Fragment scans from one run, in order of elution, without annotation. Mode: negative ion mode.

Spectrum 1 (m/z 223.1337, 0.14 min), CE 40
174.0400:26 218.0131:33 223.1366:100

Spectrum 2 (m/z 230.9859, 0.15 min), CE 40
106.1403:25 172.7929:26 217.7703:26 230.9898:100

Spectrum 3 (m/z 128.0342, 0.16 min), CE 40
62.3519:100 79.4147:79 112.2655:79 113.6976:76

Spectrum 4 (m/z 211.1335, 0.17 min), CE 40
107.9957:28 196.0379:44 211.1356:100

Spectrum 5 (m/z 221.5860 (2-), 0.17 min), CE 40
58.9596:28 62.3520:36 73.4596:27 99.2828:32 102.1439:30 104.6112:29 206.1286:41 219.5945:100 301.0073:40 301.9955:29

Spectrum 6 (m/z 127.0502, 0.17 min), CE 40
57.2515:99 57.9530:89 59.1727:94 115.7842:100

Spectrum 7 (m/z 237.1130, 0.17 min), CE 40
53.9166:36 67.7017:44 72.5214:38 78.5120:37 79.7809:38 85.6507:36 91.5146:35 182.3336:35 217.5511:34 221.5993:83 221.6217:100

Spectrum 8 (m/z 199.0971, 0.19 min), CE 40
112.9882:53 137.0599:52 139.0032:35 156.1495:40 180.0593:32 181.0873:38 184.0023:32 199.0996:100

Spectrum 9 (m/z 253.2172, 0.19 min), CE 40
112.8402:31 217.1205:43 253.2206:100

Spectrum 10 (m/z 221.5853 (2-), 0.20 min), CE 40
62.3766:16 71.0132:15 101.7027:14 106.7967:14 116.6733:15 121.1666:14 206.1286:38 218.0679:100 300.9766:19

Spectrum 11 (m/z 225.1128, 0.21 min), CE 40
82.9171:23 149.9600:29 180.8428:25 217.9349:88 217.9629:100

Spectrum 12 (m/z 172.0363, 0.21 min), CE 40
76.9680:44 98.0006:81 105.8784:45 151.9613:45 172.0401:100

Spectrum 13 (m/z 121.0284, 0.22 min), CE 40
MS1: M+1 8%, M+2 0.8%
58.1426:9 67.3780:11 97.6894:12 121.0285:100

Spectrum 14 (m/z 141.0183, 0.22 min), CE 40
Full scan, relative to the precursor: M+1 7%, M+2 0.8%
59.4076:93 111.3634:99 134.7335:100

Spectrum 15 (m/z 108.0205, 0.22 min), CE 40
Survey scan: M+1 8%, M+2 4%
106.8807:15 108.0205:100 108.3355:13

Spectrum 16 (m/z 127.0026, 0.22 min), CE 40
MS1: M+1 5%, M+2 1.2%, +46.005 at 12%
54.8854:92 57.4613:96 83.5935:85 124.0073:100

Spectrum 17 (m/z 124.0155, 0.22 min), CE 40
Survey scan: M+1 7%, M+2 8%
76.2793:100

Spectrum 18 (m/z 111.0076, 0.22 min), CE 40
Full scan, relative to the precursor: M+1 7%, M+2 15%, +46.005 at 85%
62.4165:91 64.2446:76 111.0083:100

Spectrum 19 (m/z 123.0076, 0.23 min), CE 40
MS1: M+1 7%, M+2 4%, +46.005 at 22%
72.9977:42 95.0133:65 115.1111:40 115.9652:45 123.0084:100

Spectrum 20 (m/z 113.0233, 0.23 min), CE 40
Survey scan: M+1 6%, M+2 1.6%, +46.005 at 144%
59.4212:92 64.5812:81 73.3468:90 88.7435:87 102.0097:100

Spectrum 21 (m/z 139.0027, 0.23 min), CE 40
64.5645:86 91.7512:82 125.6553:100

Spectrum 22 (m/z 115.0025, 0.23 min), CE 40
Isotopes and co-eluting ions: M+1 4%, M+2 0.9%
55.9239:74 69.9807:69 73.0996:91 82.0030:84 84.0472:100 84.8705:99 89.0902:86 94.9422:84 100.1210:85 101.0041:76 104.1189:73 112.9527:87

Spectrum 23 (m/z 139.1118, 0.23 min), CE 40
62.3543:100 64.5158:84 68.4802:81 77.4928:87 118.1395:79 131.5833:98

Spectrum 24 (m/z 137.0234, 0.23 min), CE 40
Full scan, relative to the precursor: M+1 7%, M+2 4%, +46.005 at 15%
55.7887:100 59.9621:82 93.5333:91

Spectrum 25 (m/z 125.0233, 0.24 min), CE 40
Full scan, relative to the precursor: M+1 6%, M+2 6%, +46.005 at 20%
62.3564:100 65.2262:99 65.6732:77 86.6762:81

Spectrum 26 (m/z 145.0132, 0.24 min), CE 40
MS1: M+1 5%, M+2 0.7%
56.4316:83 63.5196:100 67.8036:92

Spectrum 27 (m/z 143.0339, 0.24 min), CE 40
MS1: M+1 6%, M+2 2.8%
61.6614:92 64.5472:100 69.4744:100 81.6602:85 85.4934:87

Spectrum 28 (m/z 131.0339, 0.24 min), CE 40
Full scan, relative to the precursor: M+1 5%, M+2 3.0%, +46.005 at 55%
54.9002:92 56.9652:76 72.0942:100 83.0241:86

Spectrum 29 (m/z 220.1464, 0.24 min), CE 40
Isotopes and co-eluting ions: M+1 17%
148.0535:3 155.8978:2 177.1279:1 193.8151:1 205.1230:23 220.1465:100

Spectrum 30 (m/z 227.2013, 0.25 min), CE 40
62.3928:11 73.2516:11 119.2319:12 216.5189:98 227.2014:100

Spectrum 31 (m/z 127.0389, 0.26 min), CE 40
62.3457:88 73.5632:93 75.9869:94 79.1194:92 82.1794:77 90.7321:80 95.7751:80 97.8362:89 120.7947:100

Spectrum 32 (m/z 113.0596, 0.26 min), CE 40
62.3800:100 84.3362:59 99.1642:60 104.0345:61

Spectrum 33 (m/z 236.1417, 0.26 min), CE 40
151.0766:22 221.1211:24 236.1404:100

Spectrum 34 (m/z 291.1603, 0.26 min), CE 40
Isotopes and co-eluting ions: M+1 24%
68.2737:32 88.6632:36 215.3138:40 216.2856:48 221.6003:100 221.6236:52 291.1631:63

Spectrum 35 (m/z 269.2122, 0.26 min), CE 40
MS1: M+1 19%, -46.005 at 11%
52.7857:17 58.3044:18 62.3812:31 67.4013:17 71.7639:19 83.6108:19 83.8389:19 123.3017:18 150.3605:17 206.4028:18 209.3608:18 217.6311:35 217.6568:93 269.2157:100

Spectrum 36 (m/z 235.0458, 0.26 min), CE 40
91.9254:100

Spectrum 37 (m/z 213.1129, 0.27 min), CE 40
61.9542:49 119.0923:52 136.9179:53 141.9513:52 213.1147:100

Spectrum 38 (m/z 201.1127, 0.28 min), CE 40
59.0130:100 172.0413:55 197.8328:47 201.1143:82

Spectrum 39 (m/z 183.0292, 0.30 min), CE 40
85.0291:42 95.0135:45 95.0494:34 111.0448:50 121.0657:41 123.0090:33 139.0404:42 139.0766:61 139.1139:38 152.9830:34 153.0202:43 168.0075:100 183.0314:89

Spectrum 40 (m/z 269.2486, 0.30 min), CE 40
118.9002:33 216.7498:68 269.2525:100

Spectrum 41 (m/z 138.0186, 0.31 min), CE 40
58.3815:69 62.3737:100 69.9825:73 131.4477:66

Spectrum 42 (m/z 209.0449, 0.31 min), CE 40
78.9022:55 85.0905:60 124.0550:50 194.0251:55 209.0476:100

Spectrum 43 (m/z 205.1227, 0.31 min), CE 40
105.6645:27 205.1261:100

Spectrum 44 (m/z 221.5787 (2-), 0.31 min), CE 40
62.3755:31 96.6311:18 101.0238:27 144.4384:17 159.0297:19 203.6166:20 206.0956:19 206.1292:36 218.0667:100 233.0470:19 271.7994:18 300.9974:30 336.6906:18 365.0052:18

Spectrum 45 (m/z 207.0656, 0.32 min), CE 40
71.0137:41 161.0460:100 165.0933:48 192.0442:64 207.0678:68

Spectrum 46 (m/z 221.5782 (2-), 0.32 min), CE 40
59.0126:43 59.6700:42 65.4527:44 71.0129:54 82.2747:55 101.0242:50 103.3834:42 177.1292:41 180.7604:45 198.9253:47 206.0954:46 206.1285:100 218.0488:49 300.9951:51

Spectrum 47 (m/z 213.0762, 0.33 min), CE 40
53.9827:100

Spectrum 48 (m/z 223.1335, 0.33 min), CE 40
74.9825:26 82.9439:27 121.8938:28 223.1363:100

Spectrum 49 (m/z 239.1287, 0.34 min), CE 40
152.8991:57 180.1144:58 223.0295:100 239.1312:91

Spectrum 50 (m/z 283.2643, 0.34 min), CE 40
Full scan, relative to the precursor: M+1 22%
54.9186:4 126.0854:4 175.9693:5 216.8495:4 283.2644:100

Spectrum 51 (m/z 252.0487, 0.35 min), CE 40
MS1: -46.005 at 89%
62.3747:25 65.1862:16 66.1168:20 67.7612:17 72.2054:16 98.7919:18 101.3295:16 218.4275:100 220.3868:19

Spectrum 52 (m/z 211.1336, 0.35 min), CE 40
54.3800:23 62.3670:35 63.3450:27 201.3483:25 211.1363:100

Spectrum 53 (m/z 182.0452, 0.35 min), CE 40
95.0133:86 106.9395:66 123.0089:99 166.9989:75 167.0327:100 182.0472:66

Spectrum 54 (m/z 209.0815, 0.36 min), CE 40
54.0594:76 62.9122:80 209.0830:100

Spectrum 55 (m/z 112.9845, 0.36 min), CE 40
52.2785:75 59.6093:100 88.4573:78

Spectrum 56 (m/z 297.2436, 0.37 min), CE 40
65.0107:28 69.8580:35 98.9432:36 221.6020:100 297.2469:80

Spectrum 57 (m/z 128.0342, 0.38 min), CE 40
62.3511:100 64.5689:65 67.6641:59 73.3391:65

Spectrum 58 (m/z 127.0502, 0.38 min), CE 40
50.4951:77 54.4336:73 57.0884:77 62.2153:86 64.7951:79 66.3173:78 71.5891:100 110.0286:87

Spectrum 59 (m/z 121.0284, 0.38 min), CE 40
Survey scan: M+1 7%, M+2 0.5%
75.9962:10 89.0771:10 89.3667:10 121.0284:100

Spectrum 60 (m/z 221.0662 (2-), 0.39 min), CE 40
62.3776:23 66.0557:15 87.3369:15 88.2406:14 96.2133:15 102.8303:14 167.2193:15 193.2995:15 206.1276:23 218.0810:100 240.7796:15 300.9953:28 301.4778:16 341.1091:15

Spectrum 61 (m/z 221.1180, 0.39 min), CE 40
83.8991:14 172.0198:14 206.1288:26 217.9484:100 221.1186:68

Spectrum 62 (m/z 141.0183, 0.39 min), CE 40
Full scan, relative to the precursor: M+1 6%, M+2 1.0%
50.3076:88 66.9124:91 86.3417:89 133.4978:90 134.1185:100

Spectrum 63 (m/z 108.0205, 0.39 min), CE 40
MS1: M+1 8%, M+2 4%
52.0790:15 62.3513:23 75.4250:19 108.0204:100

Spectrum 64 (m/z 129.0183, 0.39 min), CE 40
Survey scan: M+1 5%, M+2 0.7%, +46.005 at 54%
53.6133:100 60.7934:84 62.6332:82 65.4021:100 94.3999:100 94.9513:96 116.3548:82

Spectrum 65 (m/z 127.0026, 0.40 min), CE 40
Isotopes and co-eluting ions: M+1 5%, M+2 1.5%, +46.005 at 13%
52.0144:100 59.0126:84 61.9135:79 61.9642:72 62.0195:82 62.9845:74 66.9531:82 69.8986:86 70.8887:76 89.9964:83 103.9563:100 107.0180:91 114.0663:86 118.1174:82

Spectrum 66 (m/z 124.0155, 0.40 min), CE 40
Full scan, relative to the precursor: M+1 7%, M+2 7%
50.1380:98 50.7865:74 50.8250:72 59.4677:86 66.3975:82 89.9873:79 104.1446:82 107.7836:97 113.6505:76 121.7602:100

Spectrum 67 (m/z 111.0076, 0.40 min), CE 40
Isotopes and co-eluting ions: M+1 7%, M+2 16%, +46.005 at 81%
50.1173:58 61.3681:48 65.7237:49 66.1174:49 78.2603:52 86.7349:52 95.9946:51 104.1784:54 105.1290:53 111.0083:100

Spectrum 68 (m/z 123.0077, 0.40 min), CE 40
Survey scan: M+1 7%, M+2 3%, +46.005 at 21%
50.0131:40 57.6285:45 60.2071:47 95.0138:49 123.0086:100

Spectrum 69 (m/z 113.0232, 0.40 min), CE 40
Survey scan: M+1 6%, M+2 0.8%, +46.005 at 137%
53.6760:78 63.0868:98 85.4330:100

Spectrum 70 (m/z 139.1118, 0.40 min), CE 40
51.0606:80 55.9423:94 67.4974:100 94.5746:87

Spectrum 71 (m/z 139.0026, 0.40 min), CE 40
68.8474:84 70.1206:85 90.5942:100

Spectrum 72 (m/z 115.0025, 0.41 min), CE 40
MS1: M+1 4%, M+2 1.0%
56.3599:73 57.2952:100 60.6907:85 65.2879:85 65.7148:75

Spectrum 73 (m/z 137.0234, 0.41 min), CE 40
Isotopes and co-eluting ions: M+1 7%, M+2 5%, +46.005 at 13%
79.3731:90 135.3339:100

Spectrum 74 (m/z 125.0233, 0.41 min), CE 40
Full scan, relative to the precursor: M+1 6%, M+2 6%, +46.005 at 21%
61.1771:87 65.0399:95 112.5665:100

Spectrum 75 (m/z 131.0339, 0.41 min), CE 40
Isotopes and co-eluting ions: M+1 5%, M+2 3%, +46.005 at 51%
50.4750:86 53.4701:96 63.1758:100 64.5559:90 116.8715:95

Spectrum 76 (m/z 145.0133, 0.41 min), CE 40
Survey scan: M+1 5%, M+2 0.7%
52.8358:71 61.6213:63 62.3555:100 70.4706:69 86.9115:74 94.8990:72 116.4624:69 135.5498:78

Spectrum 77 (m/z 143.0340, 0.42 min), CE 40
55.4959:80 62.3575:100 79.5953:72 104.3671:71 107.6757:84

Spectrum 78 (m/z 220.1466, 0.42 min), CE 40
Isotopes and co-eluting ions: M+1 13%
56.9602:1 114.0186:1 135.0472:1 148.0537:5 205.1229:23 220.1466:100

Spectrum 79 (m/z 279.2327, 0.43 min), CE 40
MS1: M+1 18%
57.1629:10 64.1023:11 113.1575:10 124.4266:11 135.3128:11 202.7197:12 217.8805:82 279.2331:100

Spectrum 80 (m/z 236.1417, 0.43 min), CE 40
151.0763:16 195.0997:15 219.9447:51 221.1203:27 236.1413:100

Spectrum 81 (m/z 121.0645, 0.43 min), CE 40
61.9963:93 69.9205:83 113.9961:100

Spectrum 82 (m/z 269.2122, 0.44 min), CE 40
200.9632:25 228.1089:26 269.2156:100

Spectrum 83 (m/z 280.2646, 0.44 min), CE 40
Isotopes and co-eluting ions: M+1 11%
55.4894:31 169.4658:35 212.7316:32 221.5977:100

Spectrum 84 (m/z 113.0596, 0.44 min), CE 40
64.8744:92 77.7930:86 93.5263:78 102.3921:100

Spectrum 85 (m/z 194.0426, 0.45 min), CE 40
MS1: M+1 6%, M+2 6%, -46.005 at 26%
73.0285:22 131.0347:20 161.0448:100 179.0353:16

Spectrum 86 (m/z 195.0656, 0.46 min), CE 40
52.0017:18 95.0496:18 123.0447:22 151.0764:35 180.0053:17 180.0441:35 195.0653:100

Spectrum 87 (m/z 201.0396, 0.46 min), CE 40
59.0130:41 62.4101:39 64.1369:38 66.2219:37 72.1074:45 73.8209:46 77.6395:48 89.3656:39 93.3789:38 94.6517:44 201.0415:100

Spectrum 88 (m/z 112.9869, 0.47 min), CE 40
52.6274:63 62.3801:100 65.3594:65 86.2815:62 106.1974:71

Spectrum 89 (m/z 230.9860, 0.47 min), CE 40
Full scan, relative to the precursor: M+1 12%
134.9087:25 144.1797:26 230.9854:100

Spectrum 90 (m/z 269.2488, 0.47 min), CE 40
54.4167:13 62.3800:14 74.6495:12 76.2280:14 98.5207:15 120.3175:14 127.5938:12 164.3651:15 167.3668:14 199.2746:13 217.5751:100 240.4674:14 269.2523:47

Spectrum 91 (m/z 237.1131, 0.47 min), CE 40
118.8938:100 159.0964:96 193.1313:89

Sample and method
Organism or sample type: Triticum aestivum
Acquired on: Thermo Q Exactive HF-X Orbitrap
Study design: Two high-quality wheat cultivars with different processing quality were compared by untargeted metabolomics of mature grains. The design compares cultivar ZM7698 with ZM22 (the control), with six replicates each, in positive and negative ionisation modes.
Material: grain
Extract: 80% methanol
Method: negative polarity, C18
Strain: Zhoumai 22
This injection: sample source: wheat grains
Project: Comparative untargeted metabolomics analysis the wheat grains in cultivars zhengmai 7698 and zhoumai 22
Accession: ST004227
